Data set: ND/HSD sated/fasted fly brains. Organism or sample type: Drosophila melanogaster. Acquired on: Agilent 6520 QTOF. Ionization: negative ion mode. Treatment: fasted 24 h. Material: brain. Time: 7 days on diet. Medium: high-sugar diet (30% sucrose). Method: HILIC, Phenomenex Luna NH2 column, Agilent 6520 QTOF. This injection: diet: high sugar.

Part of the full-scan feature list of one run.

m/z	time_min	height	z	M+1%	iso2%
198.955	24.68	9.4e2	-	-	-
254.908	24.70	1.3e3	-	-	-
655.788	24.70	1.2e3	-	-	-
658.791	24.70	1.1e3	-	-	-
98.952	24.70	8.3e2	-	-	-
253.020	24.70	7.6e2	-	-	-
630.791	24.70	7.0e2	-	-	-
356.995	24.70	6.8e2	-	-	-
330.906	24.71	1.5e3	-	-	-
254.952	24.71	7.8e2	-	-	-
317.890	24.71	7.6e2	-	-	-
413.875	24.73	1.6e3	-	-	-
176.931	24.73	1.1e3	-	-	-
413.823	24.73	1.1e3	-	-	-
275.880	24.73	9.0e2	-	-	-
287.913	24.73	8.0e2	-	-	-
581.814	24.75	8.2e2	-	-	-
432.833	24.75	7.5e2	-	-	-
296.882	24.75	6.7e2	-	-	-
364.894	24.75	6.6e2	-	-	-
442.866	24.76	1.3e3	-	-	-
314.887	24.76	9.8e2	-	-	-
313.902	24.76	7.9e2	-	-	-
98.955	24.76	6.6e2	-	-	-
681.793	24.78	1.1e3	-	-	-
691.976	24.80	1.1e3	-	-	-
155.060	24.80	1.1e3	-	-	-
330.846	24.80	1.0e3	-	-	-
674.784	24.80	8.2e2	-	-	-
516.802	24.80	8.1e2	-	-	-
381.902	24.80	7.6e2	-	-	-
520.844	24.81	1.6e3	-	-	-
254.905	24.83	1.4e3	-	-	-
358.877	24.83	1.2e3	-	-	-
838.744	24.83	9.2e2	-	-	-
864.741	24.83	6.5e2	-	-	-
255.233	24.85	1.1e3	-	-	-
364.888	24.85	8.5e2	-	-	-
699.795	24.85	8.5e2	-	-	-
276.882	24.85	7.6e2	-	-	-
208.070	24.86	8.0e2	-	-	-
698.765	24.86	7.1e2	-	-	-
614.782	24.86	6.6e2	-	-	-
288.909	24.88	1.6e3	-	-	-
624.818	24.88	6.6e2	-	-	-
350.914	24.88	6.4e2	-	-	-
392.858	24.90	8.0e2	-	-	-
296.884	24.90	7.1e2	-	-	-
374.854	24.91	1.4e3	-	-	-
348.859	24.91	7.7e2	-	-	-
762.763	24.91	7.6e2	-	-	-
152.933	24.91	6.8e2	-	-	-
285.100	24.93	7.5e2	-	-	-
176.936	24.95	1.2e3	-	-	-
143.109	24.96	6.9e2	-	-	-
198.956	24.96	6.7e2	-	-	-
212.914	24.98	1.2e3	-	-	-
253.023	24.98	7.5e2	-	-	-
295.887	24.98	7.0e2	-	-	-
168.962	24.98	6.7e2	-	-	-
537.806	25.01	1.1e3	-	-	-
233.042	25.01	7.7e2	-	-	-
413.876	25.03	1.6e3	-	-	-
176.046	25.03	1.1e3	-	-	-
595.801	25.03	9.9e2	-	-	-
287.913	25.03	7.1e2	-	-	-
702.793	25.03	6.8e2	-	-	-
348.861	25.03	6.5e2	-	-	-
716.759	25.05	7.7e2	-	-	-
812.749	25.05	7.4e2	-	-	-
252.924	25.06	1.3e3	-	-	-
314.898	25.06	1.0e3	-	-	-
272.884	25.06	9.2e2	-	-	-
432.828	25.06	7.7e2	-	-	-
390.865	25.06	7.7e2	-	-	-
332.885	25.06	7.5e2	-	-	-
276.933	25.08	9.1e2	-	-	-
276.878	25.08	9.1e2	-	-	-
983.998	25.08	7.8e2	-	-	-
372.864	25.10	1.5e3	-	-	-
379.909	25.10	1.1e3	-	-	-
197.039	25.10	7.0e2	-	-	-
491.803	25.10	6.7e2	-	-	-
254.957	25.11	8.2e2	-	-	-
623.822	25.11	8.2e2	-	-	-
372.966	25.11	6.6e2	-	-	-
432.934	25.11	6.5e2	-	-	-
441.872	25.13	1.7e3	-	-	-
196.905	25.13	1.6e3	-	-	-
285.051	25.13	1.1e3	-	-	-
98.953	25.13	8.2e2	-	-	-
337.061	25.13	7.8e2	-	-	-
452.834	25.13	6.6e2	-	-	-
176.931	25.15	1.4e3	-	-	-
350.854	25.15	6.4e2	-	-	-
260.919	25.16	1.7e3	-	-	-
168.965	25.16	9.2e2	-	-	-
478.837	25.16	9.2e2	-	-	-
581.811	25.18	8.4e2	-	-	-
157.124	25.18	8.4e2	-	-	-
171.138	25.18	6.6e2	-	-	-
175.956	25.18	6.6e2	-	-	-
319.890	25.20	6.8e2	-	-	-
141.017	25.20	6.7e2	-	-	-
794.006	25.20	6.5e2	-	-	-
516.802	25.21	9.3e2	-	-	-
198.954	25.21	9.2e2	-	-	-
400.862	25.21	7.0e2	-	-	-
452.825	25.21	7.0e2	-	-	-
431.833	25.23	6.9e2	-	-	-
416.872	25.25	1.6e3	-	-	-
138.937	25.25	1.5e3	-	-	-
550.766	25.25	9.1e2	-	-	-
733.766	25.25	7.7e2	-	-	-
198.998	25.26	1.1e3	-	-	-
597.817	25.26	8.6e2	-	-	-
413.874	25.28	1.6e3	-	-	-
339.896	25.28	1.2e3	-	-	-
553.813	25.28	1.0e3	-	-	-
348.858	25.30	7.7e2	-	-	-
742.756	25.30	7.6e2	-	-	-
356.844	25.30	7.1e2	-	-	-
275.881	25.35	1.0e3	-	-	-
197.036	25.35	1.0e3	-	-	-
595.794	25.35	1.0e3	-	-	-
761.766	25.35	9.4e2	-	-	-
176.977	25.35	7.2e2	-	-	-
596.813	25.36	1.5e3	-	-	-
168.964	25.36	7.2e2	-	-	-
459.830	25.36	7.1e2	-	-	-
337.062	25.36	6.9e2	-	-	-
502.839	25.38	1.1e3	-	-	-
452.823	25.38	8.0e2	-	-	-
598.825	25.38	7.0e2	-	-	-
726.788	25.38	6.7e2	-	-	-
138.936	25.40	1.7e3	-	-	-
270.929	25.40	1.2e3	-	-	-
276.931	25.40	1.1e3	-	-	-
198.951	25.40	9.1e2	-	-	-
313.901	25.40	9.0e2	-	-	-
630.794	25.40	8.5e2	1	51	-
364.890	25.41	9.3e2	-	-	-
392.852	25.41	8.1e2	-	-	-
413.824	25.43	1.4e3	-	-	-
197.039	25.43	7.2e2	-	-	-
373.862	25.43	7.0e2	-	-	-
253.021	25.45	1.0e3	-	-	-
276.881	25.45	8.5e2	-	-	-
595.806	25.45	8.5e2	-	-	-
254.955	25.45	8.5e2	-	-	-
175.955	25.45	7.1e2	-	-	-
319.887	25.45	6.9e2	-	-	-
141.015	25.46	7.6e2	-	-	-
837.746	25.46	6.5e2	-	-	-
640.782	25.48	1.1e3	-	-	-
291.089	25.48	7.7e2	-	-	-
967.998	25.50	7.8e2	-	-	-
544.848	25.50	6.9e2	-	-	-
358.881	25.51	1.7e3	-	-	-
551.818	25.51	9.0e2	-	-	-
613.784	25.51	7.7e2	-	-	-
561.817	25.51	6.5e2	-	-	-
516.797	25.53	9.6e2	-	-	-
276.879	25.53	9.0e2	-	-	-
348.859	25.53	8.0e2	-	-	-
392.855	25.53	7.7e2	-	-	-
150.939	25.55	1.1e3	-	-	-
354.957	25.56	1.4e3	-	-	-
560.807	25.56	1.3e3	-	-	-
313.899	25.56	9.3e2	-	-	-
94.982	25.56	8.9e2	-	-	-
699.793	25.56	8.3e2	-	-	-
637.786	25.58	1.2e3	-	-	-
275.883	25.58	7.5e2	-	-	-
317.889	25.58	6.5e2	-	-	-
501.839	25.60	1.6e3	-	-	-
596.819	25.60	1.4e3	-	-	-
554.816	25.60	1.1e3	-	-	-
198.953	25.60	1.1e3	-	-	-
330.848	25.60	9.7e2	-	-	-
198.999	25.60	8.2e2	-	-	-
535.586	25.60	7.6e2	2	61	-
295.888	25.60	6.5e2	-	-	-
260.921	25.61	1.6e3	-	-	-
698.763	25.61	7.2e2	-	-	-
374.854	25.63	1.6e3	-	-	-
176.045	25.63	1.3e3	-	-	-
759.770	25.63	9.0e2	-	-	-
559.808	25.63	6.6e2	-	-	-
287.915	25.63	6.6e2	-	-	-
372.862	25.65	1.6e3	-	-	-
597.820	25.65	7.1e2	-	-	-
762.771	25.65	6.8e2	-	-	-
186.974	25.66	2.0e3	-	-	-
413.858	25.66	1.7e3	-	-	-
254.906	25.66	1.7e3	-	-	-
477.839	25.66	1.7e3	-	-	-
272.880	25.66	1.4e3	-	-	-
535.084	25.66	1.3e3	-	-	-
312.981	25.66	8.2e2	-	-	-
701.794	25.66	7.0e2	-	-	-
555.813	25.66	6.6e2	-	-	-
956.966	25.68	1.1e3	-	-	-
968.003	25.68	9.2e2	-	-	-
254.957	25.68	8.5e2	-	-	-
392.850	25.68	7.4e2	-	-	-
96.970	25.68	7.3e2	-	-	-
208.071	25.70	9.7e2	-	-	-
762.763	25.70	7.3e2	-	-	-
431.835	25.70	6.7e2	-	-	-
639.783	25.71	1.5e3	-	-	-
726.789	25.71	7.3e2	-	-	-
319.887	25.71	6.4e2	-	-	-
212.913	25.73	1.1e3	-	-	-
157.124	25.73	9.4e2	-	-	-
275.881	25.73	9.1e2	-	-	-
622.822	25.75	1.6e3	-	-	-
354.856	25.75	1.4e3	-	-	-
595.801	25.75	9.8e2	-	-	-
313.902	25.75	7.3e2	-	-	-
196.905	25.76	1.3e3	-	-	-
291.083	25.76	9.4e2	-	-	-
356.992	25.76	7.0e2	-	-	-
416.871	25.80	1.8e3	-	-	-
760.767	25.80	1.5e3	-	-	-
330.906	25.80	1.4e3	-	-	-
176.933	25.80	1.4e3	-	-	-
252.924	25.81	1.1e3	-	-	-
235.918	25.81	6.8e2	-	-	-
254.908	25.83	1.7e3	-	-	-
956.976	25.83	1.2e3	-	-	-
348.857	25.83	8.0e2	-	-	-
690.758	25.83	6.5e2	-	-	-
374.857	25.86	1.3e3	-	-	-
312.987	25.86	7.7e2	-	-	-
864.738	25.86	7.5e2	-	-	-
544.843	25.86	6.8e2	-	-	-
614.784	25.86	6.7e2	-	-	-
198.955	25.88	1.0e3	-	-	-
253.021	25.88	8.9e2	-	-	-
317.892	25.88	7.9e2	-	-	-
337.064	25.88	7.7e2	-	-	-
176.979	25.88	6.9e2	-	-	-
702.792	25.88	6.6e2	-	-	-
381.906	25.90	7.1e2	-	-	-
192.906	25.91	2.0e3	-	-	-
1030.012	25.91	1.2e3	-	-	-
786.758	25.91	7.1e2	-	-	-
295.891	25.93	7.0e2	-	-	-
150.939	25.96	8.9e2	-	-	-
137.937	25.98	1.6e3	-	-	-
684.788	26.00	8.1e2	1	43	-
208.068	26.00	7.4e2	-	-	-
595.793	26.01	1.0e3	-	-	-
551.806	26.01	7.1e2	-	-	-
339.896	26.03	1.3e3	-	-	-
314.888	26.03	1.1e3	-	-	-
295.884	26.03	7.4e2	-	-	-
168.965	26.05	8.0e2	-	-	-
198.956	26.05	7.5e2	-	-	-
378.991	26.06	8.2e2	-	-	-
176.932	26.09	1.4e3	-	-	-
330.906	26.11	1.3e3	-	-	-
235.920	26.11	8.1e2	-	-	-
492.802	26.13	6.7e2	-	-	-
175.956	26.14	6.6e2	-	-	-
254.907	26.16	1.5e3	-	-	-
595.803	26.16	9.1e2	-	-	-
983.996	26.18	9.2e2	-	-	-
551.817	26.18	8.7e2	-	-	-
708.776	26.18	7.3e2	-	-	-
348.859	26.18	7.2e2	-	-	-
392.858	26.18	6.9e2	-	-	-
431.836	26.19	9.0e2	-	-	-
516.022	26.19	6.8e2	-	-	-
343.996	26.19	6.5e2	-	-	-
260.919	26.21	1.6e3	-	-	-
196.907	26.21	1.4e3	-	-	-
478.835	26.21	8.5e2	-	-	-
216.913	26.21	7.6e2	-	-	-
733.773	26.21	7.1e2	-	-	-
114.926	26.23	1.2e3	-	-	-
276.882	26.23	7.9e2	-	-	-
804.765	26.23	6.8e2	1	75	-
505.987	26.24	1.6e3	-	-	-
681.792	26.24	1.1e3	-	-	-
254.955	26.24	8.1e2	-	-	-
313.902	26.24	7.4e2	-	-	-
116.998	26.24	7.0e2	-	-	-
596.815	26.26	1.7e3	-	-	-
374.854	26.26	1.2e3	-	-	-
452.831	26.26	7.8e2	-	-	-
330.902	26.28	1.6e3	-	-	-
426.022	26.28	7.9e2	-	-	-
684.791	26.28	6.7e2	-	-	-
217.003	26.29	6.4e2	-	-	-
270.930	26.31	9.0e2	-	-	-
291.084	26.31	8.0e2	-	-	-
413.822	26.33	1.5e3	-	-	-
212.914	26.33	9.8e2	-	-	-
98.953	26.33	9.3e2	-	-	-
551.818	26.33	7.3e2	-	-	-
593.779	26.33	7.0e2	-	-	-
276.878	26.33	6.9e2	-	-	-
196.904	26.34	1.3e3	-	-	-
354.855	26.34	1.3e3	-	-	-
426.018	26.34	8.2e2	-	-	-
622.818	26.36	1.1e3	-	-	-
337.057	26.36	7.2e2	-	-	-
778.773	26.36	7.0e2	-	-	-
296.877	26.36	6.7e2	-	-	-
838.743	26.38	9.3e2	-	-	-
623.822	26.38	8.4e2	-	-	-
422.861	26.38	6.6e2	-	-	-
356.989	26.38	6.4e2	-	-	-
516.814	26.39	9.9e2	-	-	-
168.963	26.39	8.5e2	-	-	-
287.910	26.39	7.5e2	-	-	-
356.994	26.39	6.9e2	-	-	-
734.770	26.41	1.3e3	-	-	-
272.882	26.41	1.2e3	-	-	-
320.887	26.41	6.7e2	-	-	-
544.845	26.43	8.8e2	-	-	-
699.790	26.43	7.2e2	-	-	-
212.911	26.44	1.2e3	-	-	-
597.819	26.44	7.2e2	-	-	-
176.979	26.44	6.6e2	-	-	-
698.767	26.44	6.5e2	-	-	-
276.881	26.48	1.0e3	-	-	-
690.756	26.48	6.5e2	-	-	-
491.802	26.49	8.1e2	-	-	-
837.741	26.49	6.9e2	-	-	-
716.760	26.51	8.2e2	-	-	-
478.840	26.53	1.0e3	-	-	-
330.849	26.53	8.9e2	-	-	-
372.865	26.54	1.7e3	-	-	-
442.870	26.54	1.4e3	-	-	-
138.936	26.54	1.4e3	-	-	-
432.832	26.54	1.1e3	-	-	-
313.904	26.54	8.9e2	-	-	-
390.868	26.54	8.5e2	-	-	-
432.933	26.54	8.3e2	-	-	-
550.769	26.54	8.1e2	-	-	-
559.809	26.54	7.8e2	-	-	-
319.889	26.54	7.6e2	-	-	-
381.907	26.54	7.1e2	-	-	-
314.895	26.56	1.3e3	-	-	-
176.933	26.56	1.2e3	-	-	-
150.938	26.56	1.1e3	-	-	-
233.041	26.56	9.8e2	-	-	-
983.990	26.56	8.8e2	-	-	-
551.812	26.56	8.2e2	-	-	-
235.919	26.56	8.1e2	-	-	-
337.062	26.56	8.0e2	-	-	-
296.882	26.56	7.3e2	-	-	-
340.894	26.56	6.9e2	-	-	-
392.852	26.56	6.5e2	-	-	-
270.930	26.58	9.4e2	-	-	-
252.922	26.58	9.2e2	-	-	-
157.124	26.59	1.1e3	-	-	-
839.743	26.59	6.7e2	-	-	-
311.905	26.61	1.9e3	-	-	-
94.981	26.61	1.0e3	-	-	-
134.971	26.61	8.6e2	-	-	-
141.015	26.61	6.8e2	-	-	-
735.768	26.63	7.6e2	-	-	-
490.801	26.64	1.7e3	-	-	-
672.753	26.64	7.5e2	-	-	-
597.817	26.64	7.4e2	-	-	-
332.889	26.66	8.8e2	-	-	-
538.802	26.66	6.7e2	-	-	-
956.978	26.68	9.9e2	-	-	-
208.070	26.68	9.4e2	-	-	-
275.882	26.68	8.7e2	-	-	-
176.975	26.68	7.2e2	-	-	-
285.095	26.69	8.3e2	-	-	-
864.735	26.69	7.3e2	-	-	-
614.780	26.69	7.3e2	-	-	-
655.794	26.73	1.4e3	-	-	-
330.904	26.73	1.3e3	-	-	-
96.971	26.73	8.4e2	-	-	-
317.891	26.74	8.0e2	-	-	-
492.801	26.74	6.4e2	-	-	-
657.792	26.76	1.5e3	-	-	-
554.817	26.76	1.2e3	-	-	-
392.858	26.76	7.6e2	-	-	-
287.913	26.78	7.1e2	-	-	-
340.891	26.78	6.6e2	-	-	-
736.766	26.78	6.5e2	-	-	-
356.988	26.79	7.7e2	-	-	-
143.107	26.79	7.4e2	-	-	-
438.881	26.79	7.1e2	-	-	-
612.786	26.81	1.5e3	-	-	-
252.926	26.83	9.2e2	-	-	-
597.825	26.86	7.7e2	-	-	-
413.865	26.88	1.7e3	-	-	-
595.801	26.88	9.6e2	-	-	-
337.064	26.88	8.3e2	-	-	-
837.748	26.88	7.5e2	-	-	-
254.904	26.89	1.5e3	-	-	-
